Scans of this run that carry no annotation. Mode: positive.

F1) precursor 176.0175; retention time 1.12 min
52.9485 7
85.0371 9
97.9931 100
98.9917 14
100.0758 14
101.0031 25
106.9990 46
107.9951 8
108.9954 7
115.9865 9
116.0049 66
125.0052 8
136.9996 52
138.0011 9
138.0382 7
146.0073 25
147.0066 9
153.0365 8

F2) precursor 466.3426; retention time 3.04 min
109.1025 8
183.1161 7
184.1200 8
199.1450 7
209.1324 6
227.1421 6
229.1605 10
241.1900 7
319.2397 7
320.2370 6
337.2548 23
338.2542 15
412.2841 100
413.2853 29
430.2931 66
431.2950 26
448.3083 12
449.3107 9

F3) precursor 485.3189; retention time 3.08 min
95.0479 55
252.9103 50
267.1191 50
269.9630 50
277.0756 56
294.0575 55
295.1947 55
337.2570 54
373.9965 60
381.6598 50
407.0933 52
409.1719 51
412.2954 69
413.2688 100
416.5112 76
422.0129 62
470.2781 74
471.2930 52

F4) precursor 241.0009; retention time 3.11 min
105.0343 7
127.1081 6
134.9778 6
135.0756 8
162.9734 100
163.0153 6
163.0705 12
163.9721 9
164.9739 10
177.8951 7
180.9809 28
181.9849 7
195.1361 7
200.1104 8
200.9813 6
223.1328 9
226.1814 6
231.0017 7

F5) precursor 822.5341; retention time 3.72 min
163.0734 100
171.9697 71
270.9872 66
288.9199 88
337.1596 78
373.1884 85
376.1964 71
429.1972 85
476.9522 73
490.0584 85
622.8339 68
626.7140 66
662.9509 83
667.3548 68
727.3325 86
775.9246 93
784.8813 75
807.4156 68

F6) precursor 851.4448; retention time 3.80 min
107.9683 7
149.9576 8
226.9423 7
286.2371 7
363.0624 7
437.1927 100
438.2000 23
439.1960 19
441.3047 8
567.1253 8
670.4953 7
680.0525 8
681.0857 9
682.1561 8
710.4341 11
713.9289 8
730.2451 8
770.9717 9

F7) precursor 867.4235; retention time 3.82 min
226.9463 8
277.1385 7
437.1974 8
439.1943 11
453.1691 100
454.1675 40
455.1693 9
504.3835 8
551.2422 6
573.2301 8
606.4781 9
637.1957 7
675.3273 8
704.7693 7
714.7744 6
743.7031 7
817.7071 6
822.1521 7

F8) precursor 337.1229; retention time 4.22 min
164.9367 56
179.9767 61
197.9679 46
200.1186 52
209.1515 46
217.1649 52
219.0047 60
244.9008 48
255.0893 46
257.9724 100
259.9212 49
261.0776 51
271.9154 53
292.9197 58
294.8362 54
297.0239 59
307.0574 47
319.0824 47

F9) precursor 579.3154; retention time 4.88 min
230.9933 14
240.1337 14
249.0004 15
269.9199 20
332.2946 14
341.0521 31
342.0540 16
353.2635 100
354.2684 46
369.9845 15
388.8779 15
480.8233 18
484.9298 16
499.1533 14
514.0786 14
562.2623 17
563.2828 14
577.4016 16

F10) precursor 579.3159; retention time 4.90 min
120.0814 14
232.9895 10
241.2421 9
257.9000 10
318.9715 13
331.2869 9
341.0589 16
353.2642 100
354.2624 15
369.8429 11
397.1315 12
422.1139 10
451.0142 9
487.6640 13
496.1565 11
502.9265 10
532.0891 10
577.3166 11

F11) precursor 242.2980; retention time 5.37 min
116.9723 28
133.1003 44
134.9735 31
140.0681 33
158.9421 29
162.9732 100
163.9819 28
164.9646 29
175.9675 29
177.9344 40
180.9844 30
184.9822 45
198.9405 30
201.0824 35
214.9676 32
225.0061 34
236.8453 29

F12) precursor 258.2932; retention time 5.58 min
135.0546 60
135.0985 69
143.9290 60
151.0758 87
168.0128 58
178.9368 60
189.1606 73
197.9722 60
205.0815 78
215.9932 82
218.9428 100
218.9722 75
219.1025 72
229.1147 67
236.1355 85
240.1464 61
256.2556 82
256.2972 63

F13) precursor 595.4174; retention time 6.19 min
175.0365 100
189.1249 86
194.9421 67
262.1038 67
276.9523 79
284.2397 76
287.1389 69
311.1821 66
337.2394 91
345.9050 91
430.3105 71
509.1627 76
513.7806 76
528.4867 79
530.3596 88
556.3881 93
571.3117 76
577.2350 93

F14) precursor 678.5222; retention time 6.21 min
177.1150 77
226.9460 79
291.2245 100
319.1529 79
323.1975 77
399.2126 77
448.1785 81
478.9488 79
503.2570 94
527.2890 79
544.1292 77
569.4346 75
587.7883 90
594.7908 87
606.1831 85
614.9463 81
641.1293 81
676.3402 77

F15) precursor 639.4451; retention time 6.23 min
156.9860 80
164.9186 86
187.0505 84
288.9265 94
343.2160 94
357.3885 96
405.2317 84
456.1984 86
460.8649 94
472.7885 82
486.8693 94
492.9482 82
493.5006 100
494.1331 92
520.8517 84
553.2945 82
563.2211 84
637.6824 94

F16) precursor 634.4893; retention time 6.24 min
136.9739 77
288.9299 77
291.2314 66
292.2818 90
294.9452 66
334.1004 63
337.2654 64
339.8654 76
367.9244 68
419.2365 81
425.1619 71
430.9139 63
530.1998 63
533.1046 90
536.2430 81
553.2854 100
589.0245 71
618.4282 63

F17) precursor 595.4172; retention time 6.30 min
199.0946 61
200.1012 72
228.1332 63
243.1195 97
319.2257 62
375.1911 76
377.2123 58
385.2012 59
397.8336 58
469.2246 56
477.9341 68
500.2875 86
509.2736 100
510.2589 55
536.1133 63
570.6221 75
592.4387 55
593.3837 56

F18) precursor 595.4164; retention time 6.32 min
171.0704 48
195.1134 60
227.1546 54
239.0987 48
243.1254 100
259.1130 54
303.7460 60
313.2748 51
321.9109 52
331.1694 48
333.3042 51
368.9558 51
460.3481 49
467.1797 91
470.2475 48
472.7323 72
534.1528 49
547.5983 70

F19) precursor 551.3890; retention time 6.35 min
170.0879 51
171.0611 49
186.0896 43
200.9470 44
215.0873 44
327.0373 50
357.1703 52
363.1643 47
392.8364 48
400.1239 57
425.2152 85
452.2326 48
465.2465 100
466.2449 45
531.2635 51
538.8870 50
549.2668 46
549.4114 44

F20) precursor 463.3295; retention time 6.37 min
156.0821 61
199.1287 64
221.9890 64
225.1463 54
229.1144 83
259.9079 53
260.9067 60
262.9261 70
349.1069 65
349.3412 50
375.2503 55
377.1836 66
393.2070 66
397.1633 61
439.1741 58
447.2857 61
460.7962 83
461.2811 100

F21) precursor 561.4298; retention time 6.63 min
89.0699 61
214.9181 50
220.9276 45
264.1186 46
288.9235 100
292.9152 49
314.8763 45
362.9256 48
378.9350 55
388.2076 50
414.7500 73
424.8092 46
424.9057 76
430.8604 51
430.9265 50
459.4264 45
506.8534 61
558.2919 54

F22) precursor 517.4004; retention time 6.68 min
158.9648 62
226.9510 59
235.1274 61
246.8856 58
249.1423 67
271.0136 56
271.0792 86
282.9133 70
356.7120 91
377.2287 64
415.0909 56
417.0760 55
441.3130 53
450.7616 79
463.0941 59
463.2055 73
479.2545 100
489.4774 67

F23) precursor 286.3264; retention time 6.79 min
150.9509 32
164.9723 36
168.1469 27
172.0924 34
205.0100 34
210.0790 33
216.9212 32
220.9391 36
225.2599 37
236.2484 28
268.2985 57
270.3094 31
284.2929 100
284.3296 53

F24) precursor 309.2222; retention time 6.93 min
111.0398 67
133.1096 68
149.0228 68
160.1334 67
169.0511 100
189.1000 74
221.1476 63
221.9949 67
226.0280 75
232.0426 93
234.1239 75
248.8967 77
250.1007 82
250.1511 72
261.2539 63
264.2023 67
270.1553 100
277.9900 93

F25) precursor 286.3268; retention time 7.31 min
107.0869 29
124.0833 30
146.0664 40
207.8262 30
225.8874 28
240.8836 26
243.9823 32
263.9015 26
268.2972 42
272.2857 41
282.2736 33
284.2163 29
284.2928 51
284.3313 100

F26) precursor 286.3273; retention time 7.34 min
98.1144 22
112.1394 14
113.1321 16
115.9779 17
135.1215 20
184.8847 18
205.0983 16
220.9364 47
221.2248 16
235.1942 16
238.0689 15
247.1668 18
248.0938 18
248.1596 20
258.1911 25
268.3037 28
269.2600 16
284.3314 100

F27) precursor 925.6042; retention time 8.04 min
230.9287 25
250.9169 23
313.2750 23
347.0948 23
352.8955 25
488.2669 26
501.2197 22
631.3354 49
632.3327 26
633.3378 33
697.3345 29
698.3398 28
804.2575 31
831.3474 23
863.4355 39
922.0142 100
923.0130 69
923.5645 23

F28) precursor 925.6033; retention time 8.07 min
226.9523 19
229.9282 22
285.2639 19
313.2673 20
315.1723 23
366.1089 19
489.7578 19
554.5257 21
581.0328 19
620.2624 23
631.3184 34
699.3623 25
813.4818 19
832.8267 21
922.0072 100
922.5830 19
923.0136 26
923.5320 21

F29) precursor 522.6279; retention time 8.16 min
251.1346 100
263.0008 64
270.3161 61
282.9132 74
290.9668 69
305.1631 69
326.7318 70
385.0107 70
427.8255 61
455.9778 59
457.9944 61
461.0020 66
475.7622 80
519.3967 70
519.7944 70
520.3436 72

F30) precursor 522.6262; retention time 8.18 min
183.0546 51
206.1001 57
229.0905 69
252.1352 46
256.9105 46
270.3073 100
291.6969 40
326.8934 49
339.8361 50
357.8590 48
389.1138 46
441.2498 43
442.4797 40
443.0869 43
451.5177 45
499.9633 52
519.3494 48
520.3139 52

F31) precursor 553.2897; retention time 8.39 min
158.9612 66
161.0898 39
278.2165 43
282.9101 41
375.8618 38
403.9355 51
410.1429 43
419.1844 36
419.2861 41
463.8270 65
465.3456 43
471.1032 39
488.8262 38
489.0243 46
519.8130 48
521.2570 36
541.5015 43
551.3542 100

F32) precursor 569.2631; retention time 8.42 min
158.9778 36
226.9506 23
288.9276 46
294.9395 29
301.9013 32
362.9275 100
363.2605 31
363.9246 35
374.8100 35
431.9118 41
501.3047 27
527.1359 31
530.5456 31
549.4861 41
567.3423 27
567.5912 33

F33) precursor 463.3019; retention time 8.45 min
242.2874 94
243.1135 83
250.1551 72
277.1786 78
288.9170 67
331.2227 67
337.0433 83
351.3240 98
360.2205 83
375.7617 100
393.2134 94
417.2269 65
460.7934 70
460.9087 70
461.1651 69
461.2891 69

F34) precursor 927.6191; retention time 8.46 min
226.9447 64
257.1498 64
288.9164 63
345.1952 61
430.9140 64
528.9725 60
568.6992 67
618.4211 67
633.2977 64
664.2683 64
665.3716 63
839.0451 64
843.4239 65
861.3956 64
878.7660 64
880.4346 82
925.5408 100
925.5942 89

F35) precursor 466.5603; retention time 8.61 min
126.0666 36
133.0820 34
242.2816 100
265.9655 35
288.9199 35
307.8599 38
378.0445 43
389.8563 41
398.2195 34
399.2170 40
412.9201 33
426.2338 45
427.4468 42
457.2541 41
463.2746 40
463.7793 39
464.2680 44
464.3042 54

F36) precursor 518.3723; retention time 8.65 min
158.9576 29
173.0759 25
188.1086 27
220.1434 35
226.9523 55
229.0760 24
270.3069 27
325.9882 21
326.9087 33
396.2411 28
410.4256 25
417.8900 23
424.9046 24
497.2317 27
498.8350 29
507.3611 33
515.3958 100
516.3685 38

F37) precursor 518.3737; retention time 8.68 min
132.0512 76
137.0955 69
226.9604 81
232.9357 62
337.8552 81
451.1639 64
479.4559 100
481.2530 62
507.3477 96
513.4130 62
515.3042 95
515.3876 64
516.3569 96
516.3988 64

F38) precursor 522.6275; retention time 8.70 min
129.9825 28
165.0132 26
184.8930 33
226.9466 27
255.2958 24
262.9233 30
270.3140 100
302.8243 28
316.3117 32
351.1033 26
421.1827 27
456.7430 38
462.0580 26
501.0722 32
518.8192 27
519.3633 30
519.8124 43
519.8503 30

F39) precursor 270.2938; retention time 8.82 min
100.0740 86
113.0965 91
121.0980 93
137.1351 79
149.1352 77
155.0995 79
165.1107 70
169.0414 66
184.0230 82
186.0072 77
197.0927 100
201.0801 70
206.8326 64
223.2042 82
225.0037 68
235.1705 66
242.1092 66
255.1533 80

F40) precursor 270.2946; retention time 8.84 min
113.0561 91
125.0988 79
141.9020 90
155.1043 78
158.8871 74
160.1288 76
209.1371 81
210.1082 72
225.2184 74
226.0345 64
241.0974 60
247.0765 100
260.9651 93
268.1643 64

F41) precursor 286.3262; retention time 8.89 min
47.9119 54
131.0832 58
142.0326 56
151.1470 53
203.0633 56
206.9013 58
215.1900 56
218.9255 83
220.9367 69
227.0233 61
229.2176 69
236.0778 63
247.2457 50
253.1893 50
268.3243 53
284.2948 100
284.3268 60

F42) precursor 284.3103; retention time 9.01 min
113.0286 37
115.0625 41
133.0844 43
144.1404 36
172.1709 33
202.9638 48
225.0960 35
236.9007 41
260.0656 42
265.2553 32
268.2946 36
282.2141 42
282.2773 100
282.3546 35

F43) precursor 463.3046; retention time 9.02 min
158.9674 67
169.0256 68
220.9351 100
242.2779 75
243.9425 70
338.3669 63
351.2453 84
377.1824 79
385.2866 89
387.2718 56
423.2359 70
461.3612 77
463.3024 95

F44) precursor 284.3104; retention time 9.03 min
102.0912 76
113.1324 57
116.1089 75
125.0944 63
125.1256 66
135.1172 73
151.0930 63
167.1422 72
187.7892 61
187.9911 76
201.9756 79
205.1900 60
227.1371 63
229.1270 63
259.0750 79
265.2602 70
280.0620 72
282.2800 100

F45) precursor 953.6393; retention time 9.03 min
66.0817 81
120.9863 83
131.0490 71
158.9615 83
217.1650 100
313.2790 90
314.2766 71
358.7524 81
420.8893 90
545.8077 78
571.3610 92
572.5271 80
712.7704 90
735.4283 78
813.3258 78
885.5651 75
927.9317 81
927.9802 76

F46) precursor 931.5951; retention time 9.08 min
157.0513 37
226.9513 95
242.9274 37
262.9237 37
375.3760 37
377.1905 37
409.0959 33
420.3425 37
453.8773 34
473.0667 33
543.1894 36
653.3181 93
681.3309 100
769.4756 44
841.9179 37
864.4024 39
871.9905 34
929.5516 34

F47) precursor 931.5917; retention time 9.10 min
226.9486 100
255.1243 49
261.2191 44
264.9637 48
311.2953 41
314.2730 46
317.1762 45
405.1281 48
503.2579 42
585.4805 44
605.4789 44
653.3079 90
654.3030 65
685.3962 56
758.4349 50
769.4852 41
770.5021 73
865.7361 41

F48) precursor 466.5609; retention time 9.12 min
110.0335 66
125.9772 82
127.1078 72
195.0272 69
200.9554 74
214.2517 66
266.1373 77
286.0245 70
292.8469 89
300.7704 79
338.0992 72
397.1715 67
427.2861 75
431.9391 79
442.1657 67
443.3508 69
463.2734 100
463.4276 67

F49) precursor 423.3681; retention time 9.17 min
161.1249 41
216.9331 33
220.9395 28
261.8594 34
263.0717 29
265.1741 25
288.9210 100
289.0552 31
296.0503 26
340.1444 26
353.1012 38
363.3769 31
371.1113 28
386.2338 35
391.2643 27
404.2710 38
408.4192 29
414.0491 30

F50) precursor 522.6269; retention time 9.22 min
141.1275 32
162.9058 38
201.8876 30
203.0600 29
252.8741 34
270.3142 100
316.9775 34
318.8725 29
320.9014 29
327.9415 28
345.3063 30
386.9108 35
388.8275 29
399.7142 34
422.3763 29
464.5168 29
518.0126 35
520.5160 36

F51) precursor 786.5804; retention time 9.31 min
106.0024 30
226.9479 40
261.2179 27
271.1184 28
278.1466 32
483.6869 27
520.9249 27
547.4383 33
556.8495 32
563.4579 38
574.2184 29
577.4899 37
610.5007 100
611.5082 95
625.8129 28
753.9688 29
776.2744 28
784.0147 29

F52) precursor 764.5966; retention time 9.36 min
183.0361 12
252.2694 11
264.2683 15
265.2563 26
265.2763 13
282.2778 30
283.2801 16
288.2543 14
288.9203 12
300.2873 12
312.2478 12
552.4930 22
570.5079 66
571.5183 12
588.5215 100
589.5214 56
590.5255 15
591.5302 15

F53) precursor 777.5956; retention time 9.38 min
111.1218 22
151.1442 17
211.1015 18
314.2727 18
337.2780 21
358.9329 19
447.9136 18
495.3019 23
496.2325 17
497.3051 100
521.3077 43
522.2973 17
608.5723 20
643.8439 17
708.8059 34
708.9490 23
709.8182 20
775.7971 20

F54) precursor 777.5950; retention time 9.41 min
128.0698 20
139.1462 19
145.0556 21
175.1499 20
276.8763 20
288.9263 18
413.2756 18
430.9426 24
466.5301 30
495.3324 18
497.3058 100
498.3073 60
521.3093 69
522.5886 37
577.5233 19
708.4502 24
709.4570 22
774.8875 29

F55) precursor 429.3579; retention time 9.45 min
158.9650 92
226.9519 100
239.0962 38
245.1133 58
253.1891 29
285.1306 36
285.7156 32
303.1970 30
311.2885 30
316.1671 39
349.6956 32
351.1337 33
371.1694 30
382.8352 33
386.2462 40
397.2682 31
427.3020 83
427.3610 38

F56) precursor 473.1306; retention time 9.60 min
116.0528 11
128.1489 6
141.0640 7
172.1120 18
174.1141 6
200.9585 6
267.0963 6
288.0311 5
288.7679 6
310.9196 5
322.6938 6
395.1494 5
396.1573 9
432.3865 6
441.3172 6
470.9629 8
471.1024 100
471.3250 6

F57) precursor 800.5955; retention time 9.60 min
146.1004 18
158.9617 18
226.9482 31
320.8702 17
325.2443 16
340.2816 16
353.0866 14
362.2968 16
380.2848 15
417.0110 15
624.5096 100
625.5101 34
625.5655 17
627.5220 17
668.5179 14
796.5278 15
797.6628 16
798.6411 17

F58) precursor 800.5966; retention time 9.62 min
204.0907 4
226.9521 7
262.1041 5
275.0351 4
288.9502 4
350.2765 4
362.9229 6
399.2912 6
430.9246 5
442.1491 4
574.3098 4
607.5007 6
624.5159 100
625.5187 45
626.5172 10
667.5326 5
720.5370 5
755.8218 5

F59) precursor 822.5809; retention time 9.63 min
151.0781 45
182.0785 40
200.9555 45
236.0497 41
240.2388 40
288.9164 69
380.2765 39
414.8350 39
430.9429 37
450.3344 45
538.2928 39
552.2982 40
578.2856 47
596.3038 61
598.3203 40
628.8530 42
686.7996 43
804.5295 100

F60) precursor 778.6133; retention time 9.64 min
252.2654 5
264.2688 16
265.2500 7
266.2537 4
282.2776 28
283.2801 5
300.2875 18
308.2590 6
326.2697 5
548.4972 7
566.5123 10
567.5182 10
584.5219 15
585.5260 16
602.5350 100
603.5366 22
604.5383 7
760.5558 7

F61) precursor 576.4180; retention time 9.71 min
184.8875 39
256.2601 35
295.1367 35
303.8883 37
350.7564 48
371.1622 54
408.7730 43
439.2600 54
492.5330 36
506.8981 38
511.4180 35
514.9323 38
534.8200 39
551.3024 40
552.7706 42
565.4033 38
573.9100 75
574.4076 100

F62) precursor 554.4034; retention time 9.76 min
210.9393 53
225.0298 51
226.9490 57
247.8210 60
254.2789 45
315.1408 47
377.2859 45
417.1361 47
421.8972 43
485.2892 44
498.2733 60
510.5374 42
543.3987 100
543.8691 56
551.3574 100
551.5840 53
551.8982 42
552.3627 69

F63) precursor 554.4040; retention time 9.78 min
133.0844 48
144.0771 47
164.9213 40
232.1432 52
243.1753 40
276.1488 47
289.7766 38
310.1901 42
364.7632 43
380.2808 40
508.5445 50
543.8815 48
544.3669 51
550.6226 40
551.3557 57
551.8328 100
551.8936 43
552.3604 58

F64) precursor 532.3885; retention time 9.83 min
117.0889 47
163.0458 48
184.8887 47
226.9492 48
254.2956 54
305.1532 49
395.2194 100
396.2449 68
453.9749 49
463.2532 52
497.3380 53
521.3592 47
521.8821 73
523.7321 51
525.2817 66
529.3289 45
529.8668 47
530.5216 70

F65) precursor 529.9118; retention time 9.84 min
158.9613 94
174.1615 52
226.9574 60
327.9313 52
341.3060 68
362.9208 57
375.2257 52
392.7427 49
395.2195 53
395.7261 55
395.8093 59
430.2791 59
484.3049 52
521.3640 100
525.2883 55
527.3477 74
527.3857 74
528.3926 66

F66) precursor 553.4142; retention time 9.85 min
173.1541 32
193.1365 27
214.1574 41
226.9539 50
265.9558 26
288.9247 28
354.0669 25
414.2559 25
508.5544 31
509.5636 35
512.9385 28
516.3834 28
519.3136 32
539.5023 29
550.4200 26
550.6287 50
551.3490 100
551.6240 59

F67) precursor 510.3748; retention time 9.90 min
226.9450 25
232.1069 28
260.8927 21
284.2908 25
361.9862 23
499.3573 47
499.4034 31
499.8574 21
500.3621 29
500.8601 25
507.3211 73
507.3962 21
507.8105 45
507.8652 35
508.2438 26
508.3358 53
508.5476 92
508.5757 100

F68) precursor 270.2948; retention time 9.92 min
185.8819 74
191.1061 100
193.1087 94
251.2417 92
252.2645 98
268.1411 90

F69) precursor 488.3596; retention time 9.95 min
137.0277 45
159.9701 51
210.9368 50
216.9215 48
226.9450 54
342.3578 45
358.2811 55
360.1067 50
367.4134 50
397.7909 44
405.1881 55
421.2197 47
478.3574 52
485.2796 76
485.7926 92
486.2867 53
486.3517 71
486.5001 100

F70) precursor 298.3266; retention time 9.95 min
76.9668 100
133.1096 80
153.1203 74
165.1105 86
184.8849 80
186.9908 86
188.1001 72
194.0975 82
215.0904 88
231.9491 72
232.9748 86
296.3314 82

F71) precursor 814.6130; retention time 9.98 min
127.0361 38
145.0966 37
158.9648 29
226.9513 60
230.1160 33
259.2071 40
314.2715 35
320.8766 29
383.2321 37
504.7635 34
522.5843 45
523.3443 34
589.4810 59
601.4844 33
620.5120 32
638.5361 100
639.5336 79
781.4566 54

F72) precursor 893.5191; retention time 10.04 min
129.9848 48
216.9244 43
226.9490 56
270.2704 40
270.9826 100
329.0240 51
362.9233 45
551.1627 41
583.2521 92
584.2569 83
655.2722 85
669.2898 41
755.3428 62
765.3867 42
766.4053 42
807.3933 85
808.3948 63
875.4579 70

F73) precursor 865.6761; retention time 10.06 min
146.9800 25
158.9601 54
226.9516 100
292.9670 29
320.8638 34
325.0689 25
331.1975 34
456.8392 31
553.3853 25
566.8907 40
590.8437 29
627.4635 25
645.4898 28
824.4606 27
835.4631 38
836.5334 28
837.4895 51
863.4853 31

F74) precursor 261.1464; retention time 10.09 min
153.0883 45
219.1048 48
221.1570 43
243.8834 51
259.1175 100
259.2820 66
259.3183 53

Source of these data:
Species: Cyanobacteria
Instrument: maXis
Preparation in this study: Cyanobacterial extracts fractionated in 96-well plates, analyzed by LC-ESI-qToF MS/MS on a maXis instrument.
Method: LC-ESI-qToF MS/MS, maXis
Data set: Cyanobacteria
